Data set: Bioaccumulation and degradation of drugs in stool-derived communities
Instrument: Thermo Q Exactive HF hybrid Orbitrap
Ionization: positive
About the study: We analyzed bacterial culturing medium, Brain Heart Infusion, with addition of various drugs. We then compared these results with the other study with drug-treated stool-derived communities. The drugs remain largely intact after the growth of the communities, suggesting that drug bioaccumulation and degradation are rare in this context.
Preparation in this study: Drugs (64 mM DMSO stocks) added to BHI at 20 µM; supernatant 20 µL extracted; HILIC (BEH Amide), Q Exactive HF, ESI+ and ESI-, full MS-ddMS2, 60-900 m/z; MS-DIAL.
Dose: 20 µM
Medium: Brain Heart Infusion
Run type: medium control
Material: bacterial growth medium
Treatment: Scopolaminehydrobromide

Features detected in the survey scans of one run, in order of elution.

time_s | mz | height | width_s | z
140 | 524.3081 | 2.7e6 | 3 | -
140 | 345.1844 | 1.2e6 | 3 | -
140 | 526.8165 | 7.5e5 | 2 | -
140 | 488.0958 | 6.4e5 | 2 | -
140 | 195.1605 | 1.9e6 | 2 | -
140 | 431.2323 | 1.5e6 | 3 | -
140 | 305.0666 | 1.4e6 | 3 | -
141 | 90.0554 | 3.3e6 | 12 | -
141 | 295.1653 | 2.7e6 | 3 | -
141 | 242.1613 | 2.0e6 | 2 | -
141 | 227.1522 | 1.1e6 | 2 | -
141 | 469.1883 | 1.1e6 | 3 | -
141 | 548.3066 | 9.2e5 | 2 | -
141 | 334.1792 | 9.2e5 | 1 | -
141 | 728.4076 | 7.0e5 | 3 | -
141 | 150.0582 | 6.7e5 | 3 | -
141 | 300.0415 | 1.7e6 | 3 | -
141 | 391.2083 | 6.7e5 | 2 | -
141 | 347.1926 | 4.3e5 | 2 | -
141 | 203.2231 | 3.8e6 | 3 | -
141 | 196.0969 | 1.7e6 | 3 | -
141 | 230.1520 | 1.4e6 | 2 | -
141 | 146.1652 | 1.4e6 | 6 | -
141 | 227.1390 | 1.3e6 | 2 | -
141 | 607.3814 | 7.7e5 | 2 | -
141 | 292.1656 | 7.1e5 | 2 | -
142 | 330.1660 | 3.3e6 | 5 | -
142 | 326.1477 | 2.9e6 | 3 | -
142 | 711.3607 | 1.9e6 | 2 | 2
142 | 233.0436 | 1.8e6 | 2 | -
142 | 588.3501 | 1.8e6 | 2 | -
142 | 239.1137 | 1.7e6 | 2 | -
142 | 368.1220 | 1.6e6 | 3 | -
142 | 631.3453 | 1.3e6 | 2 | 1
142 | 384.1895 | 1.3e6 | 2 | -
142 | 360.1916 | 1.3e6 | 2 | -
142 | 370.1738 | 1.1e6 | 3 | -
142 | 213.1235 | 7.9e5 | 2 | -
142 | 286.1397 | 7.9e5 | 2 | -
142 | 765.4877 | 7.8e5 | 2 | -
142 | 397.1852 | 7.0e5 | 2 | -
142 | 626.3070 | 6.8e5 | 3 | -
142 | 404.1579 | 6.2e5 | 3 | -
142 | 719.8726 | 4.4e5 | 2 | -
142 | 425.2755 | 3.8e5 | 2 | -
142 | 144.1019 | 3.4e6 | 2 | -
142 | 360.1320 | 3.0e6 | 2 | 1
142 | 182.0812 | 2.8e6 | 2 | -
142 | 461.2607 | 1.9e6 | 3 | -
142 | 132.0901 | 1.8e6 | 2 | -
142 | 212.1393 | 1.8e6 | 2 | -
142 | 160.0969 | 1.6e6 | 2 | -
142 | 550.7928 | 1.5e6 | 2 | 2
142 | 270.1562 | 1.3e6 | 2 | -
142 | 479.2982 | 1.0e6 | 2 | -
142 | 366.2023 | 7.6e5 | 3 | -
142 | 379.2075 | 5.5e5 | 2 | -
142 | 618.3601 | 5.1e5 | 2 | -
143 | 209.1284 | 2.8e6 | 2 | -
143 | 133.1078 | 2.0e6 | 2 | -
143 | 346.2338 | 1.9e6 | 3 | -
143 | 839.4484 | 1.9e6 | 2 | -
143 | 356.1584 | 1.6e6 | 2 | -
143 | 358.1198 | 1.6e6 | 2 | -
143 | 617.3293 | 1.6e6 | 2 | -
143 | 547.2973 | 1.2e6 | 2 | -
143 | 539.3185 | 9.6e5 | 2 | -
143 | 689.4344 | 7.9e5 | 2 | -
143 | 260.0532 | 6.5e5 | 2 | -
143 | 391.1968 | 6.5e5 | 2 | -
143 | 585.2526 | 5.6e5 | 2 | -
143 | 714.3819 | 4.9e5 | 2 | -
143 | 329.1820 | 4.1e6 | 2 | -
143 | 320.1636 | 3.0e6 | 2 | -
143 | 318.2024 | 1.8e6 | 2 | -
143 | 591.2538 | 1.1e6 | 2 | -
143 | 199.1077 | 1.0e6 | 1 | -
143 | 417.2345 | 7.5e5 | 2 | -
143 | 249.1268 | 4.2e6 | 3 | -
143 | 275.1714 | 3.6e6 | 2 | -
143 | 553.2982 | 3.2e6 | 2 | -
143 | 326.2075 | 2.7e6 | 4 | -
143 | 281.1496 | 1.9e6 | 3 | -
144 | 257.1475 | 3.0e6 | 2 | -
144 | 821.4404 | 2.0e6 | 3 | -
144 | 462.3034 | 3.8e6 | 2 | -
144 | 443.2862 | 3.2e6 | 2 | -
144 | 198.1238 | 1.7e6 | 2 | -
145 | 118.4490 | 2.7e6 | 2 | -
145 | 117.7255 | 2.4e6 | 3 | -
145 | 140.0682 | 2.0e6 | 3 | -
145 | 70.0657 | 2.8e6 | 2 | -
145 | 97.0764 | 1.6e6 | 2 | -
145 | 405.2709 | 1.6e6 | 2 | -
145 | 600.2465 | 4.5e6 | 2 | -
145 | 62.0606 | 4.2e6 | 2 | -
145 | 292.1656 | 3.9e6 | 2 | -
145 | 326.1478 | 3.4e6 | 3 | -
145 | 614.3059 | 1.5e6 | 6 | -
145 | 652.3675 | 9.5e5 | 4 | -
146 | 673.2961 | 2.7e6 | 2 | -
146 | 805.3910 | 2.6e6 | 2 | 1
146 | 300.1918 | 2.2e6 | 2 | -
146 | 243.1090 | 1.6e6 | 4 | -
146 | 383.2291 | 1.3e6 | 2 | -
146 | 64.0381 | 1.3e6 | 2 | -
146 | 371.2289 | 9.2e5 | 2 | -
146 | 366.2028 | 8.5e5 | 3 | -
146 | 371.1928 | 8.4e5 | 4 | -
146 | 144.0854 | 7.3e5 | 2 | -
146 | 747.3386 | 2.5e6 | 2 | 1
146 | 224.1395 | 2.3e6 | 2 | -
146 | 518.2647 | 2.0e6 | 2 | -
146 | 389.2394 | 1.6e6 | 2 | -
146 | 320.1623 | 1.5e6 | 2 | -
146 | 876.4006 | 1.4e6 | 2 | -
146 | 450.2450 | 1.4e6 | 2 | -
146 | 284.1969 | 1.3e6 | 2 | -
146 | 345.2135 | 1.0e6 | 3 | -
146 | 274.1400 | 6.2e5 | 2 | -
146 | 403.2555 | 4.4e5 | 3 | -
146 | 132.0740 | 4.0e5 | 2 | -
147 | 102.0553 | 4.6e6 | 2 | -
147 | 151.0580 | 3.4e6 | 2 | -
147 | 276.1345 | 2.8e6 | 2 | -
147 | 242.1136 | 2.1e6 | 2 | -
147 | 417.2135 | 2.0e6 | 2 | -
147 | 553.3348 | 2.0e6 | 4 | -
147 | 146.0812 | 1.9e6 | 2 | -
147 | 61.0113 | 1.6e6 | 2 | -
147 | 554.3335 | 1.4e6 | 2 | -
147 | 87.0267 | 1.4e6 | 2 | -
147 | 145.0973 | 1.4e6 | 2 | -
147 | 254.1612 | 1.4e6 | 2 | -
147 | 100.0760 | 1.3e6 | 4 | -
147 | 814.4561 | 1.2e6 | 2 | -
147 | 157.1022 | 1.0e6 | 1 | -
147 | 151.0553 | 9.4e5 | 2 | -
147 | 610.3566 | 8.7e5 | 2 | -
147 | 112.1033 | 8.6e5 | 2 | -
147 | 148.0428 | 8.3e5 | 2 | -
147 | 166.0533 | 8.2e5 | 2 | -
147 | 88.1125 | 7.8e5 | 5 | -
147 | 120.0657 | 7.5e5 | 4 | -
147 | 473.2980 | 7.2e5 | 2 | -
147 | 364.1886 | 5.6e5 | 2 | -
147 | 238.1552 | 5.5e5 | 1 | -
147 | 456.2818 | 5.2e5 | 4 | -
147 | 382.2451 | 5.0e5 | 3 | -
147 | 675.4187 | 4.2e5 | 2 | -
147 | 195.1606 | 3.7e6 | 2 | -
147 | 796.3637 | 2.0e6 | 3 | 1
147 | 221.0921 | 1.8e6 | 2 | -
147 | 141.0820 | 1.4e6 | 2 | -
147 | 126.1027 | 1.3e6 | 2 | -
147 | 306.1475 | 1.2e6 | 3 | -
147 | 241.1548 | 1.0e6 | 3 | -
147 | 314.2077 | 1.0e6 | 3 | -
147 | 357.1771 | 9.9e5 | 4 | -
147 | 401.2875 | 9.2e5 | 2 | -
147 | 415.2553 | 7.4e5 | 4 | -
147 | 231.1704 | 6.9e5 | 5 | -
147 | 132.0962 | 5.6e5 | 3 | -
147 | 200.1646 | 5.6e5 | 4 | -
147 | 444.2820 | 5.3e5 | 2 | -
147 | 657.2465 | 4.6e5 | 2 | -
147 | 171.1129 | 4.2e5 | 2 | -
147 | 329.1279 | 3.9e5 | 2 | -
147 | 132.1298 | 3.7e5 | 3 | -
147 | 103.0545 | 3.6e5 | 3 | -
147 | 359.2290 | 6.4e5 | 4 | -
147 | 217.1184 | 6.4e5 | 3 | -
147 | 199.1079 | 5.3e5 | 4 | -
147 | 84.2664 | 5.1e5 | 3 | -
147 | 674.3535 | 4.4e5 | 3 | -
147 | 375.2127 | 4.3e5 | 3 | -
147 | 368.2296 | 3.8e5 | 3 | -
148 | 72.4882 | 2.7e6 | 2 | -
148 | 72.4895 | 1.5e6 | 2 | -
148 | 157.0973 | 1.5e6 | 3 | -
148 | 652.9044 | 1.4e6 | 2 | -
148 | 163.0979 | 1.1e6 | 2 | -
148 | 155.0816 | 1.0e6 | 3 | -
148 | 429.2709 | 9.8e5 | 4 | -
148 | 72.5997 | 7.8e5 | 2 | -
148 | 163.1023 | 7.5e5 | 2 | -
148 | 350.1729 | 5.3e5 | 3 | -
148 | 72.6010 | 4.8e5 | 2 | -
148 | 229.0933 | 3.8e5 | 2 | -
148 | 281.1497 | 4.6e6 | 3 | 1
148 | 378.2026 | 3.7e6 | 3 | 1
148 | 330.2026 | 2.0e6 | 3 | 1
148 | 86.0605 | 1.9e6 | 2 | -
148 | 270.1562 | 1.7e6 | 5 | -
148 | 472.2767 | 1.7e6 | 4 | 1
148 | 274.1761 | 1.3e6 | 3 | -
148 | 103.0869 | 1.1e6 | 2 | -
148 | 84.0812 | 1.1e6 | 4 | -
148 | 289.1394 | 1.0e6 | 2 | -
148 | 357.2135 | 1.0e6 | 3 | -
148 | 201.1235 | 7.4e5 | 3 | -
148 | 263.1715 | 6.5e5 | 2 | -
148 | 254.1137 | 5.9e5 | 3 | -
148 | 525.3048 | 5.5e5 | 3 | -
148 | 318.2025 | 4.9e5 | 2 | -
148 | 229.1184 | 4.5e5 | 3 | -
148 | 257.1495 | 4.2e5 | 3 | -
148 | 723.4401 | 4.1e5 | 3 | -
148 | 244.1294 | 4.1e5 | 2 | -
148 | 114.0664 | 4.1e5 | 4 | -
148 | 377.1919 | 4.0e5 | 3 | -
148 | 288.6789 | 3.4e5 | 2 | -
149 | 286.1762 | 4.1e6 | 2 | 1
149 | 411.2603 | 4.0e6 | 3 | 1
149 | 181.0972 | 2.9e6 | 3 | 1
149 | 130.0864 | 2.7e6 | 2 | -
149 | 187.1078 | 1.9e6 | 2 | -
149 | 72.0813 | 1.8e6 | 3 | -
149 | 245.1498 | 1.7e6 | 2 | -
149 | 546.2926 | 1.6e6 | 3 | 1
149 | 367.1500 | 1.6e6 | 2 | -
149 | 373.2447 | 1.4e6 | 3 | -
149 | 449.2397 | 1.4e6 | 3 | -
149 | 470.2976 | 1.4e6 | 4 | -
149 | 698.4088 | 1.0e6 | 4 | 1
149 | 141.0659 | 1.0e6 | 2 | -
149 | 365.1921 | 9.3e5 | 3 | -
149 | 218.1024 | 8.2e5 | 2 | -
149 | 158.0813 | 7.8e5 | 3 | -
149 | 447.2275 | 6.0e5 | 3 | -
149 | 176.0918 | 5.1e5 | 2 | -
149 | 136.0619 | 4.8e5 | 5 | -
149 | 147.0895 | 4.8e5 | 2 | -
149 | 385.2081 | 4.6e5 | 2 | -
149 | 118.5973 | 4.5e5 | 2 | -
149 | 402.2347 | 4.5e5 | 2 | -
149 | 226.0823 | 4.3e5 | 3 | -
149 | 238.1075 | 4.1e5 | 2 | -
149 | 123.0555 | 4.1e5 | 4 | -
149 | 226.1186 | 4.0e5 | 2 | -
149 | 484.2411 | 4.0e5 | 2 | -
149 | 397.2449 | 3.8e5 | 3 | -
149 | 312.1919 | 3.5e5 | 3 | -
149 | 506.2985 | 3.4e5 | 3 | -
149 | 686.3987 | 4.4e6 | 2 | 1
149 | 433.2424 | 3.5e6 | 1 | -
149 | 780.3906 | 3.1e6 | 2 | 1
149 | 681.3222 | 2.9e6 | 3 | 1
149 | 245.1609 | 2.5e6 | 2 | -
149 | 328.1394 | 1.7e6 | 3 | 1
149 | 245.1246 | 1.6e6 | 2 | -
149 | 310.1741 | 1.5e6 | 2 | -
149 | 354.2002 | 1.4e6 | 3 | -
149 | 262.1187 | 1.3e6 | 2 | -
149 | 568.2741 | 1.3e6 | 1 | -
149 | 183.1130 | 1.1e6 | 2 | -
149 | 720.3909 | 9.7e5 | 1 | -
149 | 122.0636 | 9.7e5 | 2 | -
149 | 224.1758 | 8.9e5 | 2 | -
149 | 620.2737 | 8.7e5 | 2 | -
149 | 74.9306 | 7.6e5 | 1 | -
149 | 156.0769 | 5.9e5 | 2 | -
149 | 446.2610 | 5.7e5 | 1 | -
149 | 316.1505 | 5.0e5 | 2 | -
149 | 322.1748 | 3.8e5 | 1 | -
149 | 524.3085 | 3.6e5 | 6 | -
150 | 225.1211 | 3.9e6 | 2 | -
150 | 551.3000 | 2.8e6 | 2 | 2
150 | 89.0714 | 1.0e6 | 3 | -
150 | 134.1127 | 7.6e5 | 2 | -
150 | 555.2452 | 5.9e5 | 3 | -
150 | 105.0372 | 5.7e5 | 2 | -
150 | 588.3032 | 4.5e5 | 3 | -
150 | 562.7917 | 4.3e5 | 3 | -
150 | 708.3809 | 1.9e6 | 2 | -
150 | 247.1031 | 1.7e6 | 4 | -
150 | 243.1340 | 1.6e6 | 3 | 1
150 | 573.2820 | 1.5e6 | 2 | 2
150 | 525.2672 | 1.3e6 | 3 | 1
150 | 607.2754 | 1.3e6 | 2 | 2
150 | 222.1214 | 1.1e6 | 1 | -
150 | 181.0584 | 1.0e6 | 2 | -
150 | 245.0898 | 7.2e5 | 2 | -
150 | 194.0224 | 3.3e5 | 3 | -
150 | 124.0871 | 1.5e6 | 6 | -
150 | 730.3623 | 1.2e6 | 2 | -
150 | 315.0903 | 1.0e6 | 3 | -
150 | 641.2698 | 8.2e5 | 4 | 2
150 | 350.1213 | 7.6e5 | 2 | -
150 | 165.0136 | 5.7e5 | 4 | -
150 | 201.0871 | 5.1e5 | 2 | -
150 | 146.1652 | 4.5e5 | 3 | -
151 | 245.0510 | 3.5e6 | 2 | 1
151 | 104.0709 | 2.9e6 | 1 | -
151 | 313.0383 | 2.2e6 | 2 | -
151 | 381.0258 | 1.7e6 | 2 | 1
151 | 547.2490 | 1.3e6 | 3 | 1
151 | 267.0718 | 8.5e5 | 2 | -
151 | 569.2311 | 7.4e5 | 2 | -
151 | 259.1031 | 7.2e5 | 2 | -
151 | 383.0779 | 6.9e5 | 3 | -
151 | 335.0592 | 5.1e5 | 2 | -
151 | 709.2561 | 4.9e5 | 2 | -
151 | 449.0132 | 4.9e5 | 2 | -
151 | 327.0903 | 4.6e5 | 3 | -
151 | 675.2632 | 4.5e5 | 2 | -
151 | 703.3040 | 4.2e5 | 3 | 1
151 | 637.2181 | 3.4e5 | 2 | -
151 | 362.0201 | 4.1e6 | 2 | 1
151 | 501.9876 | 3.0e6 | 2 | 1
151 | 566.8890 | 2.4e6 | 3 | 1
151 | 294.0325 | 2.4e6 | 2 | -
151 | 185.1149 | 2.1e6 | 4 | -
151 | 569.9752 | 1.5e6 | 2 | -
151 | 702.8642 | 1.3e6 | 3 | -
151 | 637.9622 | 1.2e6 | 2 | -
151 | 430.0077 | 1.2e6 | 2 | -
151 | 437.0864 | 1.2e6 | 2 | -
151 | 301.1104 | 9.9e5 | 2 | -
151 | 136.0758 | 9.7e5 | 4 | -
151 | 165.0548 | 9.6e5 | 2 | -
151 | 132.0033 | 7.0e5 | 3 | -
151 | 705.9499 | 6.9e5 | 2 | -
151 | 105.0426 | 6.7e5 | 2 | -
151 | 236.1120 | 6.3e5 | 2 | -
151 | 215.1269 | 6.0e5 | 3 | -
151 | 573.0613 | 5.8e5 | 2 | -
151 | 369.0987 | 5.7e5 | 2 | -
151 | 497.9950 | 5.0e5 | 2 | -
151 | 203.0767 | 4.7e5 | 2 | -
151 | 505.0735 | 4.6e5 | 2 | -
151 | 841.9237 | 4.4e5 | 2 | -
151 | 312.0407 | 3.9e5 | 3 | -
151 | 773.9368 | 3.7e5 | 2 | -
151 | 163.0474 | 3.5e5 | 2 | -
152 | 634.8762 | 1.5e6 | 3 | -
152 | 119.0835 | 1.0e6 | 3 | -
152 | 176.0658 | 1.0e6 | 3 | -
152 | 170.1004 | 8.8e5 | 3 | -
152 | 770.8510 | 7.5e5 | 3 | -
152 | 80.1314 | 7.3e5 | 3 | -
152 | 838.8392 | 6.6e5 | 3 | -
152 | 523.2124 | 5.0e5 | 3 | -
152 | 126.1366 | 3.3e6 | 3 | -
152 | 236.0716 | 1.3e6 | 4 | 1
152 | 413.0882 | 3.6e5 | 2 | -
152 | 146.1176 | 4.0e6 | 4 | 1
152 | 70.0656 | 3.6e6 | 1 | -
152 | 369.0623 | 1.3e6 | 2 | -
152 | 313.0748 | 8.1e5 | 2 | -
152 | 345.1009 | 8.0e5 | 2 | -
152 | 206.0401 | 7.6e5 | 3 | -
152 | 399.2352 | 7.4e5 | 3 | -
152 | 381.0623 | 7.1e5 | 2 | -
152 | 331.0854 | 6.3e5 | 2 | -
152 | 437.0493 | 5.2e5 | 2 | -
152 | 528.3029 | 5.0e5 | 3 | -
152 | 284.0092 | 4.8e5 | 2 | -
152 | 519.1859 | 4.8e5 | 3 | -
152 | 218.1517 | 4.6e5 | 4 | -
152 | 274.0274 | 4.5e5 | 2 | -
152 | 304.1243 | 4.3e5 | 2 | -
152 | 513.2321 | 3.9e5 | 4 | -
153 | 148.0345 | 3.5e6 | 2 | -
153 | 228.0219 | 2.9e6 | 2 | -
153 | 377.9761 | 2.7e6 | 2 | -
153 | 301.0748 | 2.6e6 | 2 | -
153 | 499.1778 | 1.9e6 | 3 | 1
153 | 497.2043 | 1.8e6 | 3 | -
153 | 296.0094 | 1.7e6 | 2 | -
153 | 216.0220 | 1.6e6 | 2 | -
153 | 445.9636 | 1.6e6 | 2 | -
153 | 180.0744 | 1.5e6 | 2 | -
153 | 376.1869 | 1.3e6 | 4 | -
153 | 277.1135 | 1.2e6 | 2 | -
153 | 521.1597 | 1.1e6 | 2 | -
153 | 249.0847 | 9.7e5 | 3 | -
153 | 513.9511 | 9.2e5 | 2 | 3
153 | 340.1846 | 7.6e5 | 3 | -
153 | 330.1401 | 7.1e5 | 3 | -
153 | 434.2458 | 6.3e5 | 4 | -
153 | 363.9969 | 6.2e5 | 2 | -
153 | 467.1751 | 5.9e5 | 4 | -
153 | 166.1347 | 5.7e5 | 3 | -
153 | 424.2169 | 5.5e5 | 3 | -
153 | 402.1241 | 5.3e5 | 2 | -
153 | 275.0614 | 5.2e5 | 2 | -
153 | 263.0980 | 5.1e5 | 3 | -
153 | 394.1585 | 4.6e5 | 4 | -
153 | 398.1274 | 4.4e5 | 3 | -
153 | 338.1187 | 4.3e5 | 3 | -
153 | 648.2622 | 4.1e5 | 4 | -
153 | 577.2273 | 4.0e5 | 5 | -
153 | 373.1589 | 3.5e5 | 5 | -
153 | 351.9968 | 3.4e5 | 2 | -
153 | 475.2224 | 2.5e6 | 4 | 1
153 | 491.2505 | 8.0e5 | 3 | -
153 | 402.2349 | 7.7e5 | 4 | -
153 | 245.1497 | 7.5e5 | 4 | -
153 | 382.1953 | 6.0e5 | 4 | -
